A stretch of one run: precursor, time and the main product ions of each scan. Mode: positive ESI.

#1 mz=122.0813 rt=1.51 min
high [> 25 %]: m/z 78.0336, 80.0493
mid [5–25 %]: m/z 96.0443

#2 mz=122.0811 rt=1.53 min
high [> 25 %]: m/z 78.0337, 80.0491
mid [5–25 %]: m/z 96.0444

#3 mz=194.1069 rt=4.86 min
high [> 25 %]: m/z 127.0597, 136.0650, 145.0704
mid [5–25 %]: m/z 96.9964, 115.0069, 116.0490, 118.0543, 125.0543, 155.0379, 173.0493
low [≤ 5 %]: m/z 59.0489, 87.0278, 105.0392, 154.0752

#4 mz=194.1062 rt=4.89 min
high [> 25 %]: m/z 127.0593, 136.0646, 145.0699
mid [5–25 %]: m/z 96.9959, 115.0066, 116.0491, 118.0541, 125.0544, 154.0754, 155.0377, 173.0486
low [≤ 5 %]: m/z 59.0489, 87.0278, 96.0335

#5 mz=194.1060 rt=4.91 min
high [> 25 %]: m/z 127.0591, 136.0643, 145.0695
mid [5–25 %]: m/z 96.9959, 115.0061, 116.0489, 118.0538, 125.0538, 154.0751, 155.0373, 173.0482
low [≤ 5 %]: m/z 56.9645, 59.0489, 78.0221

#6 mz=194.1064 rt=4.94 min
high [> 25 %]: m/z 127.0588, 136.0641, 145.0694
mid [5–25 %]: m/z 96.9958, 115.0062, 116.0485, 118.0538, 154.0748, 155.0376, 173.0478
low [≤ 5 %]: m/z 59.0488, 107.0434, 125.0539, 137.0267

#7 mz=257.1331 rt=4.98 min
high [> 25 %]: m/z 139.0726
mid [5–25 %]: m/z 99.0384, 117.0488, 140.0759, 141.0493, 159.0596, 177.0698, 199.0907, 217.1014
low [≤ 5 %]: m/z 218.1037

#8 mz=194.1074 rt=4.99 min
high [> 25 %]: m/z 127.0594, 136.0647, 145.0699
mid [5–25 %]: m/z 96.9962, 115.0068, 116.0491, 118.0539, 155.0380, 173.0487
low [≤ 5 %]: m/z 59.0490, 96.0335, 107.0438, 125.0546, 154.0753

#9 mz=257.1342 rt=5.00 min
high [> 25 %]: m/z 139.0730
mid [5–25 %]: m/z 99.0387, 117.0494, 140.0762, 141.0492, 159.0596, 177.0699, 199.0915, 217.1014
low [≤ 5 %]: m/z 200.0933

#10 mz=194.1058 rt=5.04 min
high [> 25 %]: m/z 127.0591, 136.0645, 145.0699
mid [5–25 %]: m/z 96.9960, 115.0068, 116.0490, 118.0539, 155.0380, 173.0486
low [≤ 5 %]: m/z 59.0488, 78.0227, 107.0435, 125.0541, 154.0750

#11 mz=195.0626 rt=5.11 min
high [> 25 %]: m/z 127.0591, 136.0644, 145.0697
mid [5–25 %]: m/z 56.9645, 96.9960, 105.0385, 115.0066, 116.0488, 118.0538, 155.0380, 173.0480
low [≤ 5 %]: m/z 125.0539, 137.0272, 138.0621

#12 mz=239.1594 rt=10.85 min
high [> 25 %]: m/z 182.0844, 239.1557
mid [5–25 %]: m/z 154.0660, 155.0737, 181.0768
low [≤ 5 %]: m/z 183.0873, 195.0917

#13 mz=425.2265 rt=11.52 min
high [> 25 %]: m/z 425.2270

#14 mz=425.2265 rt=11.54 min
high [> 25 %]: m/z 425.2265

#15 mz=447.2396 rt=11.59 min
high [> 25 %]: m/z 447.2391

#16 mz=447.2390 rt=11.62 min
high [> 25 %]: m/z 447.2391
low [≤ 5 %]: m/z 215.1280

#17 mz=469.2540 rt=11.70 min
high [> 25 %]: m/z 469.2536
low [≤ 5 %]: m/z 215.1289

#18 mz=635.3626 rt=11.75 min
high [> 25 %]: m/z 635.3614
mid [5–25 %]: m/z 635.3264

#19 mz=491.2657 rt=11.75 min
high [> 25 %]: m/z 491.2657
low [≤ 5 %]: m/z 215.1299

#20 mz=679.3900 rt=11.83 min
high [> 25 %]: m/z 679.3894
mid [5–25 %]: m/z 679.3557

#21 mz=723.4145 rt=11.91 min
high [> 25 %]: m/z 723.4157
mid [5–25 %]: m/z 723.3792

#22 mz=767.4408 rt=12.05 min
high [> 25 %]: m/z 767.4411
low [≤ 5 %]: m/z 199.1329

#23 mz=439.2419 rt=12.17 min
high [> 25 %]: m/z 439.2421
mid [5–25 %]: m/z 199.1342

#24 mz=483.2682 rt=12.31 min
high [> 25 %]: m/z 483.2679
mid [5–25 %]: m/z 199.1334

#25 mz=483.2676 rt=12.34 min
high [> 25 %]: m/z 253.0843, 483.2674
mid [5–25 %]: m/z 89.0602, 185.0956, 199.1330, 254.0876

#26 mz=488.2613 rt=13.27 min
high [> 25 %]: m/z 488.2606
mid [5–25 %]: m/z 215.1285

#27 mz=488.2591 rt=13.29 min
high [> 25 %]: m/z 488.2596
mid [5–25 %]: m/z 97.1018, 215.1285

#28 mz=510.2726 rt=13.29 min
high [> 25 %]: m/z 510.2725
mid [5–25 %]: m/z 215.1278

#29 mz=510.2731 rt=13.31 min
high [> 25 %]: m/z 510.2736
mid [5–25 %]: m/z 215.1283
low [≤ 5 %]: m/z 121.0759

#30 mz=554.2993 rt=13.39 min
high [> 25 %]: m/z 215.1288, 554.3004
mid [5–25 %]: m/z 199.1346, 216.1314

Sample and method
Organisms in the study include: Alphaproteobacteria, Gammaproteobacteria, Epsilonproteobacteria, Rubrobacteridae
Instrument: maXis
This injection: method: C18 reversed phase, positive ESI, maXis QToF; material: bacterial cells; extract: acetone extract of biomass
Project: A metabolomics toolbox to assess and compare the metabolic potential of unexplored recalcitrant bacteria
